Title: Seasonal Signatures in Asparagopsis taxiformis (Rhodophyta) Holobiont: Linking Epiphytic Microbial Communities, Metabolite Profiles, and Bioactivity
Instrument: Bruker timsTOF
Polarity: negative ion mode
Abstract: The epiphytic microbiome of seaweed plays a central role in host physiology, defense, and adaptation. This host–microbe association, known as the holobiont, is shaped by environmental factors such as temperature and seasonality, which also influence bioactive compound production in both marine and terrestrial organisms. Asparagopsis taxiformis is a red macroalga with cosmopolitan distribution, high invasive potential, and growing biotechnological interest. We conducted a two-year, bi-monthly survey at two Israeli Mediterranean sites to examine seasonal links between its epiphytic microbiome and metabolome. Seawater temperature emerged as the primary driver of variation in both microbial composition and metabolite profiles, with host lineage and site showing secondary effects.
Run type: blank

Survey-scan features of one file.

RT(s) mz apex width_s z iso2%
671 140.9380 9.1e3 26 - -
671 138.9402 9.1e3 27 - -
671 130.9442 5.2e3 79 - -
671 284.2660 1.9e3 10 - -
671 115.9208 1.9e3 77 - -
671 221.1543 1.7e3 12 - -
672 434.3087 2.6e4 7 1 -
672 609.5574 1.2e4 41 1 -
672 343.0200 4.5e3 5 - -
672 337.3119 1.9e3 6 - -
672 636.5188 1.8e3 11 - -
672 359.0141 1.7e3 4 - -
673 126.9223 9.8e3 25 - -
673 124.9245 9.2e3 25 - -
673 598.5416 5.0e3 12 - -
673 644.5477 3.0e3 13 1 -
673 232.9250 2.4e3 35 - -
673 292.8919 1.7e3 17 - -
675 634.5183 3.5e3 15 1 -
679 353.3428 7.1e3 12 1 -
679 799.5562 3.2e3 23 1 -
681 282.2806 1.7e4 10 1 -
681 672.2728 3.9e3 9 - -
682 686.3086 1.1e5 11 1 6
682 676.2791 1.1e4 12 1 33
682 640.3026 2.5e3 8 - -
682 813.5726 2.3e3 26 - -
682 789.5286 2.1e3 25 - -
682 476.2765 2.0e3 9 - -
683 700.3243 3.2e4 11 1 7
683 516.2876 4.4e3 12 - -
683 298.2397 1.9e3 6 - -
683 496.2823 1.9e3 10 - -
690 100.9337 9.4e3 93 - -
691 437.4002 2.5e3 15 - -
693 234.9211 2.6e3 29 - -
694 614.4924 2.7e3 23 - -
695 154.9474 5.5e3 25 - -
697 314.8939 2.0e3 17 - -
698 174.8873 1.7e3 12 - -
